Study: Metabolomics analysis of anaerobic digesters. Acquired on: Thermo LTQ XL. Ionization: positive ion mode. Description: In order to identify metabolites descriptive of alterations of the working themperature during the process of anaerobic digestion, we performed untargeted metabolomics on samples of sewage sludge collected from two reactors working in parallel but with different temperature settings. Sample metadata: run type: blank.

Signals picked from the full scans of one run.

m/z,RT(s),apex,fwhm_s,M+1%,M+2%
268.097,950,2.8e4,14,-,-
243.287,950,1.4e4,15,-,-
167.110,950,1.0e4,8,-,-
261.047,950,9.9e3,20,-,-
208.557,950,8.7e3,9,-,-
165.050,950,7.1e3,6,-,-
199.180,951,1.1e4,9,-,-
358.367,951,1.0e4,28,-,-
282.013,951,8.9e3,7,-,-
98.975,952,3.2e4,11,-,-
523.302,952,2.5e4,83,42,-
277.104,952,1.0e4,30,-,-
114.893,952,7.9e3,16,-,-
512.930,952,7.2e3,8,-,-
177.006,953,1.4e4,25,-,-
330.336,953,1.3e4,5,-,-
201.020,953,9.7e3,15,-,-
98.965,953,8.5e3,7,-,-
107.055,953,6.8e3,11,-,-
199.005,953,6.2e3,10,-,-
81.987,954,6.6e4,11,-,-
143.994,954,1.0e4,9,-,-
411.321,954,9.2e3,5,-,-
158.001,954,8.3e3,13,-,-
232.929,954,8.1e3,15,-,-
320.523,954,6.0e3,5,-,-
165.109,955,1.9e5,4,-,-
195.122,956,5.6e3,9,-,-
287.116,957,7.9e4,10,-,-
200.018,957,3.4e4,10,-,-
455.347,957,2.0e4,10,-,-
155.154,957,1.4e4,35,-,-
164.079,957,1.4e4,29,-,-
104.107,957,1.3e4,46,-,-
164.140,957,1.1e4,10,-,-
200.996,957,1.0e4,4,-,-
157.997,957,9.7e3,9,-,-
109.075,957,7.0e3,18,-,-
112.895,957,2.0e4,55,-,-
200.042,957,1.9e4,21,-,-
114.091,957,1.7e4,72,-,-
200.013,957,1.5e4,13,-,-
286.107,957,1.2e4,5,-,-
139.991,957,8.6e3,4,-,-
166.966,957,7.2e3,8,-,-
164.126,957,6.9e3,9,-,-
194.588,957,6.7e3,6,-,-
182.947,959,6.9e3,9,-,-
354.907,959,5.7e3,12,-,-
77.071,960,2.6e4,20,-,-
286.119,960,2.2e4,8,-,-
546.400,960,1.6e4,7,-,-
151.096,960,1.5e4,11,-,-
200.031,960,1.4e4,22,-,-
164.140,960,1.2e4,14,-,-
81.520,960,7.5e3,4,-,-
241.000,961,1.2e4,6,-,-
139.999,961,1.1e4,11,-,-
158.996,962,3.1e5,6,-,-
192.052,963,1.2e4,9,-,-
326.065,963,1.1e4,25,-,-
114.892,963,7.7e3,4,-,-
259.060,963,4.9e3,4,-,-
183.047,964,1.8e4,19,-,-
225.002,964,1.3e4,7,-,-
185.021,964,1.1e4,7,-,-
365.157,964,8.4e3,21,-,-
330.897,965,9.8e3,5,-,-
205.998,965,5.2e3,6,-,-
99.091,965,4.8e3,8,-,-
118.086,966,2.9e4,92,-,-
139.991,966,9.8e3,31,-,-
306.263,966,9.4e3,9,-,-
158.153,966,7.5e3,15,-,-
287.116,966,8.2e4,20,-,-
158.996,967,3.3e5,6,-,-
165.109,967,2.2e5,12,-,-
60.057,967,1.3e4,5,-,-
60.045,968,1.0e4,11,-,-
149.117,968,6.7e3,8,-,-
164.102,969,1.8e4,18,-,-
256.949,969,9.8e3,6,-,-
288.117,969,8.9e3,11,-,-
98.000,969,8.3e3,20,-,-
69.044,969,5.3e3,8,-,-
218.996,970,2.3e4,31,-,-
81.520,970,2.2e4,7,-,-
183.975,970,1.7e4,24,-,-
80.993,970,1.7e4,13,-,-
202.018,970,1.2e4,16,-,-
572.941,970,1.1e4,6,-,-
64.015,971,1.7e5,9,-,-
200.020,971,4.4e4,12,-,-
193.143,971,1.1e4,27,-,-
165.109,972,1.9e5,9,-,-
130.159,972,1.8e5,12,-,-
114.091,972,1.4e4,12,-,-
79.988,972,1.3e4,5,-,-
326.068,972,1.1e4,8,-,-
372.347,972,7.9e3,25,-,-
74.096,973,1.6e5,114,-,-
435.250,973,2.8e4,158,31,-
117.113,973,1.4e4,23,-,-
153.089,973,8.3e3,7,-,-
223.989,973,7.9e3,7,-,-
182.947,973,7.7e3,9,-,-
222.026,973,7.5e3,9,-,-
112.895,974,2.5e4,28,-,-
237.944,974,9.4e3,17,-,-
324.061,974,9.2e3,11,-,-
207.992,974,6.5e3,8,-,-
164.113,974,5.5e4,6,-,-
166.113,974,1.4e4,41,-,-
164.100,974,1.2e4,10,-,-
320.978,974,7.7e3,12,-,-
200.027,975,2.7e4,14,-,-
323.954,975,8.4e3,9,-,-
330.336,975,7.7e3,9,-,-
181.978,976,2.0e4,18,-,-
307.488,976,1.6e4,21,-,-
286.108,976,1.5e4,11,-,-
184.990,976,8.2e3,20,-,-
114.892,976,7.5e3,14,-,-
200.945,976,7.1e3,5,-,-
136.940,977,1.6e5,88,-,-
101.071,977,6.2e4,44,-,-
164.116,977,2.1e4,5,-,-
411.322,977,9.9e3,13,-,-
567.328,977,9.2e3,19,-,-
257.968,977,8.0e3,15,-,-
98.975,978,3.5e4,12,-,-
218.033,979,3.4e5,9,-,-
158.984,979,3.2e4,5,-,-
120.966,979,1.5e4,13,-,-
406.202,979,9.0e3,5,-,-
354.907,979,8.6e3,7,-,-
286.118,980,2.3e4,5,-,-
228.494,980,1.3e4,10,-,-
146.099,980,1.1e4,26,-,-
168.122,980,1.1e4,7,-,-
200.996,980,6.8e3,13,-,-
72.879,980,5.7e3,12,-,-
81.520,981,9.1e3,8,-,-
165.109,982,1.9e5,17,-,-
146.093,982,1.7e4,32,-,-
326.067,982,1.1e4,15,-,-
356.472,982,9.9e3,30,-,-
325.072,982,1.7e4,17,-,-
480.280,982,1.5e4,8,-,-
114.892,982,8.6e3,24,-,-
185.021,982,5.8e3,4,-,-
306.264,983,1.1e4,14,-,-
256.954,983,1.0e4,8,-,-
83.060,983,8.5e3,12,-,-
289.112,983,8.0e3,12,-,-
164.119,984,1.0e4,15,-,-
321.957,985,1.4e4,29,-,-
164.096,985,8.0e3,20,-,-
325.068,986,7.0e3,8,-,-
463.301,987,1.5e4,11,-,-
192.052,987,1.3e4,9,-,-
232.929,987,1.2e4,25,-,-
95.311,987,5.5e3,5,-,-
98.975,988,1.8e4,6,-,-
59.061,988,1.7e4,4,-,-
227.001,988,1.4e4,7,-,-
59.073,988,1.2e4,174,-,-
163.132,988,9.1e3,38,-,-
139.992,988,9.0e3,10,-,-
200.007,988,9.0e3,12,-,-
256.948,988,8.8e3,8,-,-
165.050,988,8.1e3,15,-,-
60.063,990,2.2e4,12,-,-
241.528,990,1.1e4,10,-,-
193.143,990,8.8e3,12,-,-
124.086,990,2.1e4,22,-,-
321.130,990,1.1e4,35,-,-
237.944,990,7.6e3,9,-,-
218.033,991,3.2e5,62,-,-
411.321,991,8.7e3,13,-,-
286.106,992,1.0e4,11,-,-
306.263,992,7.0e3,7,-,-
64.015,993,1.7e5,12,-,-
200.027,993,3.2e4,7,-,-
200.019,993,2.9e4,14,-,-
286.108,993,1.5e4,6,-,-
124.095,993,1.4e4,8,-,-
79.990,993,1.3e4,6,-,-
286.121,993,1.2e4,14,-,-
330.336,993,5.3e3,10,-,-
98.975,994,1.9e4,12,-,-
207.993,994,8.1e3,10,-,-
158.996,996,2.5e5,13,3,-
165.109,996,2.1e5,10,-,-
104.107,996,1.4e4,28,-,-
158.000,996,9.1e3,9,-,-
64.015,997,1.6e5,4,-,-
177.007,997,9.0e3,14,-,-
158.012,998,1.6e5,22,-,-
61.047,998,1.3e4,28,-,-
288.117,998,1.1e4,23,-,-
317.989,998,8.3e3,8,-,-
200.032,998,7.7e3,12,-,-
436.254,999,7.7e3,10,-,-
355.944,999,6.9e3,8,-,-
223.990,999,8.0e3,4,-,-
98.975,1001,2.5e4,12,-,-
277.104,1001,1.3e4,5,-,-
274.274,1001,9.8e3,9,-,-
139.987,1001,8.8e3,25,-,-
286.108,1001,8.6e3,5,-,-
546.398,1001,7.5e3,6,-,-
164.140,1002,1.3e4,27,-,-
124.087,1002,7.8e3,12,-,-
261.047,1002,6.0e3,11,-,-
200.063,1002,5.1e3,7,-,-
164.079,1003,1.4e4,35,-,-
277.477,1003,1.2e4,28,-,-
158.987,1003,1.2e4,13,-,-
100.112,1003,1.2e4,28,-,-
90.525,1003,9.5e3,24,-,-
167.109,1003,6.1e3,5,-,-
114.091,1004,1.2e4,10,-,-
406.202,1004,7.1e3,12,-,-
144.981,1005,4.4e4,55,-,-
164.113,1005,4.1e4,5,-,-
101.071,1006,5.8e4,49,-,-
200.028,1006,1.5e4,6,-,-
287.116,1007,7.9e4,30,-,-
164.119,1007,1.4e4,16,-,-
153.090,1007,9.4e3,15,-,-
64.015,1008,1.7e5,33,-,-
206.991,1008,4.2e4,166,-,-
182.991,1008,1.4e4,19,-,-
168.122,1008,1.0e4,45,-,-
306.263,1008,9.7e3,20,-,-
163.968,1008,1.2e5,98,-,-
69.044,1008,1.1e4,12,-,-
123.093,1008,6.9e3,7,-,-
81.987,1009,4.5e4,13,-,-
208.990,1009,2.9e4,74,-,-
326.066,1009,1.7e4,17,-,-
317.989,1009,1.4e4,21,-,-
474.974,1009,9.7e3,45,-,-
165.965,1010,6.2e4,82,-,-
120.966,1010,2.0e4,5,-,-
274.273,1010,1.2e4,11,-,-
139.992,1010,8.9e3,11,-,-
102.034,1010,7.3e3,15,-,-
130.058,1010,6.7e3,14,-,-
136.940,1011,1.2e5,70,-,-
176.139,1011,1.9e4,89,-,-
81.520,1011,1.3e4,12,-,-
286.106,1011,1.1e4,15,-,-
117.113,1011,8.8e3,9,-,-
202.027,1012,1.8e4,11,-,-
225.002,1012,1.7e4,126,-,-
83.060,1012,1.1e4,22,-,-
546.399,1012,9.3e3,14,-,-
356.471,1012,8.7e3,12,-,-
158.996,1013,2.4e5,10,-,-
165.109,1013,2.1e5,12,-,-
146.093,1013,1.9e4,14,-,-
138.938,1013,1.6e4,12,-,-
185.021,1013,1.1e4,9,-,-
139.968,1013,1.1e4,12,-,-
199.180,1013,9.0e3,47,-,-
378.321,1013,8.0e3,8,-,-
200.105,1013,7.0e3,5,-,-
219.017,1014,3.4e5,64,-,-
256.939,1014,2.2e4,18,-,-
112.895,1014,2.0e4,20,-,-
77.071,1014,2.0e4,51,-,-
419.277,1014,1.7e4,5,-,-
182.947,1014,1.5e4,13,-,-
193.143,1014,1.1e4,29,-,-
180.994,1015,1.9e4,12,-,-
146.094,1015,1.7e4,15,-,-
330.336,1015,1.1e4,29,-,-
436.254,1015,7.6e3,4,-,-
117.113,1016,1.6e4,23,-,-
325.072,1016,1.3e4,19,-,-
166.966,1016,9.2e3,33,-,-
98.975,1016,2.0e4,14,-,-
158.985,1016,1.4e4,16,-,-
109.076,1016,9.7e3,12,-,-
81.987,1017,3.5e4,10,-,-
183.975,1017,1.2e4,29,-,-
267.171,1017,1.0e4,24,-,-
398.002,1017,8.6e3,6,-,-
98.975,1018,3.2e4,6,-,-
164.119,1018,1.2e4,23,-,-
164.140,1018,1.0e4,4,-,-
139.968,1018,9.4e3,10,-,-
158.001,1018,7.0e3,6,-,-
107.055,1018,6.5e3,5,-,-
212.087,1018,6.3e3,12,-,-
124.094,1019,2.5e4,52,-,-
391.224,1019,1.2e4,14,-,-
104.107,1019,1.1e4,25,-,-
218.974,1019,7.1e3,4,-,-
218.996,1020,2.5e4,26,-,-
256.947,1020,1.2e4,5,-,-
167.110,1020,9.8e3,13,-,-
184.990,1020,9.5e3,19,-,-
372.347,1020,9.2e3,20,-,-
220.919,1020,8.8e3,11,-,-
123.093,1020,8.8e3,18,-,-
200.028,1021,1.5e4,10,-,-
288.117,1021,1.0e4,40,-,-
227.001,1021,8.1e3,21,-,-
112.896,1022,2.2e4,11,-,-
567.328,1022,1.3e4,11,-,-
120.966,1022,1.1e4,6,-,-
139.987,1022,8.3e3,13,-,-
256.952,1023,9.3e3,11,-,-
200.996,1023,7.3e3,9,-,-
286.119,1024,2.4e4,6,-,-
302.305,1024,9.8e3,7,-,-
165.109,1024,2.1e5,10,-,-
204.994,1024,8.0e4,162,-,-
223.005,1025,2.6e4,102,-,-
89.070,1025,7.9e3,4,-,-
59.059,1026,2.8e4,12,-,-
277.104,1026,8.9e3,12,-,-
200.042,1027,1.2e4,11,-,-
326.067,1027,1.2e4,17,-,-
197.955,1027,1.0e4,36,-,-
177.006,1027,7.3e3,18,-,-
81.520,1028,1.0e4,13,-,-
164.124,1028,8.4e3,5,-,-
182.991,1028,6.7e3,4,-,-
166.113,1031,1.7e4,14,-,-
158.982,1031,1.1e4,10,-,-
200.105,1031,6.9e3,7,-,-
114.091,1032,1.2e4,10,-,-
150.094,1032,1.2e4,38,-,-
237.944,1032,7.3e3,11,-,-
217.049,1033,2.2e4,46,-,-
256.947,1033,1.3e4,9,-,-
83.060,1033,9.1e3,4,-,-
139.968,1033,8.5e3,14,-,-
256.953,1033,7.6e3,9,-,-
320.978,1033,6.5e3,7,-,-
240.999,1033,1.1e4,33,-,-
164.119,1034,1.1e4,4,-,-
567.328,1034,8.5e3,10,-,-
167.110,1034,8.2e3,13,-,-
277.104,1034,8.1e3,11,-,-
143.994,1034,6.4e3,13,-,-
167.963,1035,3.5e4,72,-,-
120.966,1035,1.8e4,12,-,-
372.347,1035,8.5e3,5,-,-
157.999,1035,6.2e3,6,-,-
414.953,1036,2.2e4,44,-,-
325.072,1037,1.9e4,18,-,-
146.094,1037,1.8e4,10,-,-
286.108,1037,1.3e4,6,-,-
358.012,1037,1.2e4,17,-,-
204.141,1037,1.2e4,36,-,-
182.947,1037,1.1e4,48,-,-
158.996,1038,2.5e5,13,-,-
165.109,1038,2.1e5,9,-,-
130.158,1038,1.6e5,220,-,-
414.321,1038,2.0e4,79,-,-
370.331,1038,8.7e3,16,-,-
256.953,1038,7.4e3,12,-,-
223.989,1038,6.3e3,13,-,-
164.106,1039,5.6e4,4,-,-
164.113,1039,4.8e4,7,-,-
98.975,1039,2.2e4,15,-,-
321.130,1039,1.0e4,10,-,-
153.089,1039,8.2e3,12,-,-
195.122,1039,6.9e3,7,-,-
474.974,1040,7.7e3,11,-,-
274.273,1040,7.1e3,9,-,-
261.048,1041,6.0e3,6,-,-
183.061,1041,6.0e3,6,-,-
411.321,1041,1.0e4,35,-,-
114.091,1042,1.3e4,5,-,-
330.336,1042,8.7e3,4,-,-
289.113,1042,8.4e3,17,-,-
194.583,1042,7.6e3,89,-,-
98.000,1042,6.1e3,12,-,-
435.250,1043,2.4e4,29,-,-
166.114,1043,1.3e4,36,-,-
141.005,1043,1.3e4,24,-,-
139.989,1043,9.8e3,46,-,-
166.116,1043,7.1e3,8,-,-
398.002,1044,5.4e3,10,-,-
158.996,1045,2.7e5,23,-,-
185.974,1045,9.7e3,10,-,-
307.488,1045,9.6e3,6,-,-
98.975,1047,2.7e4,6,-,-
60.057,1047,1.3e4,13,-,-
163.132,1047,7.8e3,6,-,-
77.004,1047,5.9e3,5,-,-
114.892,1048,1.1e4,10,-,-
81.520,1048,7.9e3,6,-,-
81.044,1048,5.9e3,7,-,-
